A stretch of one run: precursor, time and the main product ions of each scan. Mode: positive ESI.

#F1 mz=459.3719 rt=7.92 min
[105.0679] 7
[208.0952] 3
[355.3049] 5
[356.3148] 3
[388.2819] 6
[457.3463] 4
[459.3705] 100

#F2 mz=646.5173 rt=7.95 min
[121.0641] 13
[238.1606] 13
[267.2010] 7
[280.2055] 14
[320.2007] 8
[416.3312] 14
[419.3185] 6
[431.3050] 7
[432.3269] 34
[434.3437] 30
[458.3660] 9
[484.3957] 6
[500.3855] 18
[501.3993] 8
[514.4035] 7
[516.3856] 15
[517.3837] 10
[518.4004] 7
[543.3989] 8
[555.4011] 6
[556.4116] 17
[558.4307] 20
[559.4438] 6
[574.4589] 6
[642.4814] 7
[643.4913] 25
[644.5015] 65
[646.5178] 100

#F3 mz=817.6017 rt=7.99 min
[109.0280] 1
[115.1072] 1
[149.0216] 1
[200.0624] 1
[230.9957] 2
[232.0020] 1
[249.0008] 1
[262.2550] 1
[298.2737] 1
[313.2750] 1
[353.2648] 4
[354.2702] 2
[381.2983] 1
[382.2962] 1
[572.4356] 1
[636.5977] 1
[654.6051] 2
[814.5038] 1
[815.5087] 1
[817.6013] 100

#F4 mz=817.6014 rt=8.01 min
[109.1008] 1
[123.0776] 1
[137.0993] 1
[198.0736] 1
[230.9926] 2
[232.9885] 1
[240.2480] 2
[249.0058] 1
[262.2565] 1
[280.2696] 1
[313.2733] 1
[314.2733] 1
[353.2655] 9
[354.2667] 1
[381.1838] 1
[407.2797] 1
[579.2742] 1
[654.5994] 1
[655.6025] 2
[656.6144] 1
[760.5652] 1
[764.5971] 1
[785.5702] 1
[798.6436] 1
[802.5865] 1
[814.4930] 1
[815.4897] 1
[817.6027] 100

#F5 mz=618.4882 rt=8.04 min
[105.0713] 9
[121.0634] 20
[149.0607] 11
[239.1694] 9
[240.1350] 10
[291.9412] 8
[374.2380] 8
[390.3141] 8
[392.3260] 11
[393.9736] 11
[404.3007] 10
[406.3111] 17
[432.3270] 40
[433.3335] 13
[434.3306] 9
[457.9904] 8
[474.3701] 10
[476.3861] 8
[488.3547] 29
[489.3579] 9
[516.3838] 35
[517.3839] 14
[518.3930] 8
[530.3995] 14
[600.4763] 8
[615.4764] 9
[616.4692] 47
[618.4863] 100

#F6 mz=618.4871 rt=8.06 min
[121.0651] 15
[224.1387] 7
[312.2714] 14
[390.3057] 12
[392.3329] 8
[396.3282] 8
[404.2949] 18
[406.3094] 7
[410.3405] 7
[415.9650] 7
[432.3258] 25
[433.3321] 11
[434.3342] 7
[447.3457] 7
[448.3524] 9
[480.4126] 7
[488.3551] 18
[489.3555] 10
[502.4077] 10
[514.3607] 7
[516.3825] 40
[517.3842] 16
[518.3929] 8
[530.4016] 16
[531.3964] 14
[600.4612] 10
[616.4764] 23
[618.4871] 100

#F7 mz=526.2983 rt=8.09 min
[105.0692] 16
[106.0724] 4
[242.0510] 4
[347.1058] 5
[395.3444] 23
[396.3426] 5
[422.2351] 9
[523.4317] 10
[524.4464] 13
[524.4715] 12
[526.2987] 100

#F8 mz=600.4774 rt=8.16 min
[208.1341] 5
[238.1557] 10
[400.3583] 6
[408.3341] 9
[464.4257] 7
[478.4070] 5
[480.4254] 9
[482.4535] 10
[530.4327] 9
[564.4716] 6
[598.4631] 44
[600.4772] 100

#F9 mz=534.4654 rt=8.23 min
[105.0691] 19
[121.0624] 11
[132.0820] 7
[224.1484] 8
[225.1463] 5
[238.1591] 13
[336.2648] 5
[364.2994] 8
[373.3307] 5
[406.3070] 10
[412.3998] 7
[434.3387] 22
[435.3467] 7
[531.4357] 15
[532.3001] 10
[532.4052] 7
[532.4468] 23
[534.4678] 100

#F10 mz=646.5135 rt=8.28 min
[105.0684] 8
[211.1375] 8
[318.2217] 14
[430.3088] 7
[431.3173] 8
[432.3248] 52
[433.3297] 21
[434.3394] 10
[444.3373] 5
[446.3386] 8
[463.2793] 7
[474.3737] 8
[500.3839] 7
[514.3569] 7
[515.3625] 10
[516.3815] 29
[517.3816] 6
[518.3944] 14
[545.4206] 5
[546.4333] 6
[556.4094] 17
[557.4158] 14
[558.4242] 7
[584.4486] 5
[643.4875] 14
[644.3816] 7
[644.5015] 100
[646.5113] 34

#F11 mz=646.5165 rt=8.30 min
[105.0714] 8
[121.0672] 7
[238.1571] 6
[312.2739] 8
[337.2312] 6
[396.3388] 7
[416.3263] 8
[432.3236] 26
[433.3351] 6
[434.3395] 6
[435.3381] 8
[436.3548] 8
[475.3763] 6
[514.3677] 14
[516.3788] 28
[517.3826] 8
[518.4025] 6
[542.3997] 8
[544.4066] 7
[555.3859] 6
[556.4094] 34
[557.4150] 12
[572.4504] 6
[628.5031] 6
[643.4971] 12
[644.3867] 6
[644.5041] 100
[646.5168] 29

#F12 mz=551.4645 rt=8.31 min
[148.1101] 11
[224.1451] 13
[238.1598] 10
[280.2054] 11
[336.2678] 64
[337.2704] 15
[354.3109] 14
[364.3000] 100
[365.3015] 24
[366.3066] 14
[378.3152] 12
[379.3192] 10
[407.3531] 13
[420.3261] 25
[421.3280] 12
[421.3774] 8
[446.3453] 9
[447.3449] 8
[448.3583] 30
[450.3633] 9
[476.3875] 10
[489.3738] 9
[490.4117] 10
[532.4419] 7
[533.4465] 9
[548.4442] 19
[549.4418] 46
[551.4634] 69

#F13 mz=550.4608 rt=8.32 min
[105.0688] 19
[146.0955] 11
[148.1139] 11
[149.1161] 9
[211.1335] 9
[224.1469] 6
[225.1493] 8
[238.1570] 11
[250.2536] 6
[336.2690] 34
[337.2701] 18
[350.2827] 7
[364.2993] 69
[365.3015] 35
[366.3068] 7
[377.3088] 6
[378.3134] 9
[407.3561] 6
[420.3227] 28
[421.3238] 11
[446.3369] 9
[448.3574] 30
[449.3607] 9
[476.3888] 6
[532.4529] 6
[547.4700] 11
[548.4438] 30
[550.4598] 100

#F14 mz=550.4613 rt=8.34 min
[105.0692] 15
[148.1143] 7
[211.1340] 4
[224.1440] 8
[225.1502] 8
[238.1557] 7
[266.1879] 4
[267.1939] 6
[280.2052] 5
[336.2674] 35
[337.2684] 10
[350.2866] 6
[364.2988] 83
[365.3026] 18
[378.3134] 8
[379.3184] 5
[381.3284] 4
[382.3330] 7
[407.3528] 7
[420.3265] 14
[421.3293] 7
[448.3559] 44
[449.3611] 22
[532.4492] 6
[533.4567] 5
[547.4478] 5
[548.4467] 10
[550.4617] 100

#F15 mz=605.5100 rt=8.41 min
[105.0690] 16
[132.0784] 9
[148.1107] 10
[190.1609] 11
[358.3454] 25
[359.3554] 12
[364.3028] 23
[379.3275] 16
[443.4108] 11
[456.4270] 13
[466.4334] 13
[478.3697] 13
[480.3765] 12
[490.4084] 13
[518.3923] 14
[531.2432] 12
[553.5136] 9
[560.4741] 12
[568.5081] 36
[569.5054] 16
[591.2574] 17
[602.4139] 12
[602.4951] 100
[603.3347] 10
[603.4905] 75
[603.9460] 10
[605.5101] 95

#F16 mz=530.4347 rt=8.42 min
[105.0710] 41
[185.1185] 8
[400.3557] 9
[400.3998] 16
[426.3720] 14
[428.3810] 12
[440.3916] 13
[441.3933] 15
[465.2016] 9
[528.3083] 12
[528.3915] 11
[528.4745] 37
[530.4346] 100

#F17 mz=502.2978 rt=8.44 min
[105.0693] 32
[246.2209] 6
[398.2355] 8
[412.3905] 13
[413.3911] 7
[499.4700] 6
[500.2918] 6
[500.3966] 8
[500.4809] 100
[502.2990] 77

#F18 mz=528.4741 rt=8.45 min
[105.0693] 58
[342.3165] 26
[356.3344] 32
[440.3893] 35
[441.3892] 31
[526.3018] 100
[526.4161] 27
[526.4941] 28
[528.4742] 73

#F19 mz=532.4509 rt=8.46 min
[103.0528] 3
[105.0690] 19
[106.0704] 3
[121.0626] 2
[148.1112] 9
[192.1385] 2
[252.2654] 3
[264.2723] 3
[355.3096] 2
[358.3071] 2
[406.3111] 3
[412.3907] 2
[428.3878] 6
[434.3533] 3
[529.4855] 2
[530.3272] 3
[530.4363] 16
[532.4510] 100

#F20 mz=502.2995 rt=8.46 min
[105.0697] 28
[106.0705] 3
[276.2650] 4
[386.3748] 3
[398.2436] 9
[399.2421] 5
[400.2307] 5
[412.3987] 6
[500.2727] 5
[500.4075] 4
[500.4828] 66
[500.5651] 6
[502.2992] 100

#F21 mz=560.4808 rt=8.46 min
[105.0692] 12
[132.0809] 5
[146.0959] 5
[148.1138] 12
[211.1350] 7
[322.2502] 3
[330.3125] 4
[340.3079] 4
[350.2792] 6
[362.2865] 4
[364.2987] 9
[365.3085] 4
[378.3045] 6
[383.3376] 5
[392.3286] 4
[394.3425] 3
[420.3651] 5
[434.3412] 9
[435.3464] 5
[440.8105] 4
[460.3553] 4
[474.3745] 7
[544.4508] 4
[545.4431] 5
[557.4683] 4
[557.5154] 5
[558.4659] 11
[560.4819] 100

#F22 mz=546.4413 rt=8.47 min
[105.0679] 22
[148.1171] 8
[211.1332] 7
[224.1438] 9
[238.1565] 10
[336.2705] 15
[337.2715] 7
[350.2830] 9
[352.2943] 7
[364.3004] 82
[377.3062] 15
[378.3178] 12
[392.3312] 9
[406.3438] 9
[407.3495] 18
[420.3272] 29
[420.3746] 8
[448.0647] 8
[448.3555] 100
[449.3595] 8
[476.3844] 14
[514.4130] 8
[516.4536] 9
[532.4562] 9
[544.4550] 24

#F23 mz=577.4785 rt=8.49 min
[105.0682] 26
[121.0626] 29
[178.1198] 20
[192.1401] 23
[208.1347] 22
[211.1326] 12
[253.1795] 13
[362.2710] 13
[364.3018] 29
[365.3016] 19
[390.3121] 68
[391.3224] 26
[392.3223] 19
[405.3358] 25
[456.4189] 28
[457.4228] 14
[460.3998] 13
[474.3667] 49
[475.3748] 16
[488.3917] 39
[489.3903] 29
[490.4032] 14
[574.4567] 79
[575.4623] 83
[575.5634] 25
[577.4775] 100

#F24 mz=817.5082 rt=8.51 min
[149.0210] 11
[202.0883] 5
[212.9788] 7
[230.9927] 37
[240.2475] 6
[249.0051] 8
[262.2514] 12
[280.2621] 13
[313.2734] 10
[314.2723] 6
[332.2809] 7
[353.2654] 72
[354.2666] 14
[381.2986] 13
[407.2799] 6
[445.2932] 6
[636.5819] 5
[654.5988] 13
[655.5976] 12
[813.5554] 10
[817.5083] 100

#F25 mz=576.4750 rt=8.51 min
[105.0685] 8
[121.0640] 12
[148.1110] 11
[164.1084] 7
[225.1491] 7
[252.1760] 6
[356.2891] 6
[364.2988] 13
[365.3046] 6
[378.3140] 8
[390.3150] 21
[392.3239] 8
[404.3313] 5
[406.3445] 7
[408.3443] 7
[440.4320] 5
[446.3373] 6
[456.4218] 7
[457.4167] 5
[460.4167] 6
[474.3700] 8
[475.3728] 7
[488.3888] 16
[489.3958] 7
[516.4205] 7
[573.4827] 8
[574.4617] 47
[576.4744] 100

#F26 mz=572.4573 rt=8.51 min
[105.0691] 22
[146.0953] 22
[148.1122] 100
[178.1234] 29
[179.1291] 7
[274.2563] 9
[276.2650] 8
[277.2661] 8
[322.2126] 7
[364.3018] 11
[365.2998] 6
[366.3114] 15
[378.3166] 6
[379.3227] 6
[388.2928] 8
[390.3124] 18
[392.3204] 6
[407.3417] 13
[408.3462] 10
[458.4057] 7
[488.3864] 16
[514.3904] 6
[540.4282] 10
[552.4790] 10
[569.5041] 9
[570.4643] 19
[570.5197] 28
[572.4589] 74

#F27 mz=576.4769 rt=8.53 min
[105.0694] 7
[121.0648] 8
[148.1141] 7
[164.1083] 6
[224.1462] 3
[225.1508] 5
[266.1961] 4
[320.2365] 3
[322.2476] 4
[364.2989] 31
[365.3070] 8
[378.3103] 4
[383.3448] 5
[390.3154] 36
[391.3185] 9
[392.3283] 7
[404.3312] 6
[446.3677] 3
[447.3873] 4
[456.4175] 5
[474.3714] 15
[475.3808] 4
[488.3871] 29
[489.3916] 13
[558.4620] 4
[573.4613] 11
[574.4600] 20
[576.4761] 100

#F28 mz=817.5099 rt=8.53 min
[149.0221] 9
[209.0101] 7
[230.9938] 12
[249.0032] 14
[262.2589] 9
[280.2647] 8
[298.2730] 5
[313.2740] 7
[314.2647] 9
[314.2857] 12
[332.2888] 8
[353.2662] 39
[354.2620] 13
[381.3000] 8
[407.2833] 6
[413.1344] 6
[489.2477] 8
[654.6095] 18
[655.6113] 8
[813.6169] 6
[814.6159] 6
[817.5095] 100

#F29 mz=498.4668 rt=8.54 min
[105.0694] 35
[398.2321] 12
[412.3940] 11
[428.3832] 8
[429.3795] 10
[495.5644] 9
[496.3730] 19
[496.4479] 18
[496.5732] 7
[498.4670] 100

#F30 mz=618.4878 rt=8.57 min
[227.1273] 16
[240.1376] 15
[390.3112] 17
[392.3290] 36
[406.3135] 38
[408.3278] 40
[408.3786] 17
[412.3571] 27
[429.2966] 13
[434.3330] 14
[434.3708] 22
[460.3495] 21
[462.3729] 16
[477.9859] 14
[488.3620] 14
[490.3691] 26
[491.3699] 22
[492.3885] 17
[530.4019] 14
[532.4125] 56
[533.4143] 23
[534.4214] 14
[558.0183] 18
[615.4706] 24
[615.5137] 14
[616.4216] 15
[616.5053] 29
[618.4846] 100

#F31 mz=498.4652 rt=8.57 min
[105.0703] 17
[158.1524] 14
[302.2869] 6
[398.2251] 9
[412.3879] 13
[428.3869] 23
[496.3672] 13
[496.4457] 29
[498.4674] 100

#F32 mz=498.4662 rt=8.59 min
[105.0698] 7
[114.1282] 6
[428.3832] 8
[429.3939] 5
[495.5655] 11
[496.4505] 15
[498.4635] 100

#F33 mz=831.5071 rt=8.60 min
[211.2051] 3
[276.2301] 2
[303.2567] 2
[345.2216] 2
[438.2744] 2
[459.2552] 10
[461.2572] 3
[487.2879] 13
[488.2920] 4
[829.6400] 2
[831.5064] 100

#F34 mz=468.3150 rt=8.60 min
[254.0621] 5
[276.2669] 6
[398.2377] 33
[399.2454] 5
[400.2367] 18
[466.4018] 5
[466.5368] 18
[468.3152] 100

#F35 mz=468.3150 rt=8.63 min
[121.0626] 5
[148.1124] 12
[316.2975] 6
[398.2324] 27
[399.2515] 5
[400.2385] 15
[465.4537] 7
[466.5380] 8
[468.3151] 100

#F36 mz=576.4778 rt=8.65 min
[105.0698] 12
[211.1343] 4
[224.1412] 4
[225.1497] 4
[280.2043] 3
[364.2984] 40
[365.3029] 11
[378.3150] 4
[390.3149] 20
[391.3169] 5
[392.3294] 5
[406.3479] 3
[407.3510] 4
[418.3488] 3
[446.3469] 3
[446.3767] 4
[448.3558] 11
[449.3605] 4
[460.3913] 3
[474.3715] 23
[475.3772] 10
[488.3895] 46
[489.3911] 22
[490.3940] 3
[558.4666] 4
[559.4708] 3
[574.4632] 6
[576.4771] 100

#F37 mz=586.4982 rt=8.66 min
[105.0686] 17
[148.1138] 6
[224.1439] 9
[276.2715] 6
[306.2748] 4
[358.3466] 11
[374.2957] 5
[376.3016] 9
[390.3149] 5
[409.3502] 5
[460.3565] 6
[461.3736] 11
[468.4249] 4
[474.3604] 4
[474.3976] 6
[486.3781] 9
[490.3635] 7
[496.4132] 9
[557.4462] 5
[583.4582] 5
[584.4176] 6
[584.4775] 38
[586.4934] 100

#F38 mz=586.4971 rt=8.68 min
[105.0684] 9
[134.0978] 5
[142.9379] 6
[146.0922] 4
[148.1102] 5
[190.1558] 5
[237.1510] 3
[251.1587] 4
[278.2886] 4
[358.3441] 10
[359.3519] 5
[374.3077] 4
[375.3142] 3
[376.2998] 6
[390.3120] 6
[416.3249] 3
[460.3571] 11
[464.4191] 4
[474.4095] 4
[486.3698] 4
[487.3810] 4
[488.4001] 3
[496.4207] 4
[500.3875] 3
[569.4749] 4
[583.4783] 7
[584.4846] 16
[586.4963] 100

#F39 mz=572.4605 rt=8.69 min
[105.0711] 31
[146.0940] 9
[148.1118] 24
[149.1159] 11
[178.1187] 19
[224.1440] 19
[225.1466] 15
[238.1569] 21
[350.2816] 9
[364.2997] 100
[378.3190] 17
[380.3209] 9
[390.3155] 26
[406.3444] 11
[407.3490] 19
[436.3747] 8
[448.3582] 72
[456.4294] 9
[460.3937] 11
[474.3736] 38
[488.3882] 68
[489.3881] 9
[516.4252] 13
[558.4635] 17
[569.5294] 14
[570.4613] 38
[570.5212] 35
[572.4656] 34

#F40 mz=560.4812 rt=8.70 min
[105.0701] 11
[106.0747] 3
[148.1108] 8
[149.1150] 3
[192.1407] 2
[211.1340] 6
[224.1406] 3
[225.1485] 3
[301.2104] 18
[302.2152] 7
[342.3062] 3
[352.3008] 2
[364.2999] 8
[381.3244] 3
[448.3569] 3
[557.4519] 3
[557.4844] 2
[558.4655] 53
[560.4803] 100

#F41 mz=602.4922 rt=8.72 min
[105.0704] 16
[121.0646] 6
[130.0626] 8
[149.1134] 6
[185.0845] 7
[224.1399] 5
[225.1501] 6
[239.1591] 6
[306.2166] 5
[320.2324] 9
[346.2387] 7
[388.2930] 7
[390.3121] 18
[391.3206] 7
[416.3307] 28
[417.3331] 17
[418.3539] 7
[431.3506] 5
[467.4424] 6
[482.4360] 7
[498.3774] 7
[500.3906] 18
[514.4038] 37
[515.4123] 13
[584.4753] 6
[599.4670] 7
[600.4778] 56
[602.4904] 100

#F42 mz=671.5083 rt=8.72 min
[668.4865] 4
[669.4393] 4
[671.5071] 100

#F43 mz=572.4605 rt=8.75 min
[105.0693] 8
[146.0932] 15
[148.1135] 14
[224.1493] 10
[225.1497] 11
[238.1621] 11
[280.2006] 11
[336.2666] 7
[358.1944] 10
[364.2992] 96
[365.3033] 14
[378.3112] 22
[390.3166] 23
[392.3270] 13
[407.3523] 33
[416.3318] 9
[434.3624] 6
[439.3429] 15
[448.3565] 100
[450.4082] 10
[474.3718] 16
[488.3859] 16
[502.4093] 15
[534.4727] 13
[558.4762] 16
[569.5075] 7
[570.4701] 25
[570.5241] 26

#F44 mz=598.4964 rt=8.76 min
[105.0739] 14
[211.1345] 11
[225.1482] 11
[238.1587] 12
[251.1703] 14
[280.2034] 16
[320.2345] 13
[388.2949] 11
[390.3161] 48
[402.3098] 10
[416.3312] 65
[432.3543] 19
[482.4304] 20
[486.4142] 14
[500.3892] 35
[500.4886] 9
[505.3929] 10
[514.4030] 100
[524.5048] 14
[578.4856] 11
[596.4644] 42
[596.5355] 17
[598.4965] 47

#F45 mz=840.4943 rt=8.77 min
[252.9689] 9
[509.2119] 14
[511.2272] 6
[837.5898] 100
[837.6949] 9
[838.5932] 25
[838.7088] 10
[840.4937] 43

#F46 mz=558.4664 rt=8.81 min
[105.0696] 20
[148.1152] 4
[224.1420] 4
[257.1227] 3
[301.2094] 5
[364.2977] 4
[366.2830] 3
[393.3316] 3
[438.4092] 6
[439.4127] 2
[454.4015] 2
[496.8479] 2
[515.4283] 2
[540.4714] 3
[556.4496] 8
[556.5015] 6
[556.5892] 3
[558.4662] 100

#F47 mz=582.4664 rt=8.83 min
[105.0712] 99
[148.1123] 40
[224.1499] 26
[247.1397] 24
[301.2084] 81
[327.2190] 29
[337.1094] 28
[474.4258] 24
[480.4097] 29
[498.4184] 34
[579.4658] 50
[579.4940] 61
[580.4990] 92
[582.4620] 100

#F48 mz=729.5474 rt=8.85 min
[133.0844] 4
[484.3866] 3
[517.4051] 2
[726.5249] 5
[727.5510] 5
[729.5472] 100

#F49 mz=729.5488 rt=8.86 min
[111.1147] 1
[143.1462] 1
[169.1202] 1
[177.1168] 1
[253.2220] 1
[313.3101] 1
[676.5573] 1
[697.5194] 1
[727.3652] 1
[727.5029] 1
[727.5581] 2
[729.5492] 100

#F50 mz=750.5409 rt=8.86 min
[746.5859] 15
[748.4831] 5
[748.5259] 9
[750.5435] 100

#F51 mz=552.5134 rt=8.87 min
[105.0748] 6
[336.2659] 7
[356.3272] 6
[364.2975] 15
[368.3290] 7
[448.3573] 23
[449.3574] 7
[464.4253] 6
[549.4736] 6
[550.4639] 37
[552.5121] 100

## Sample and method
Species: Cyanobacteria
MS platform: maXis
Study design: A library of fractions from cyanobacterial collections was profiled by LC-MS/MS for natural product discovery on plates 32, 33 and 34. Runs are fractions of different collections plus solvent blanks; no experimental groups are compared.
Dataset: Cyanobacteria Plate 32 33 34
MassIVE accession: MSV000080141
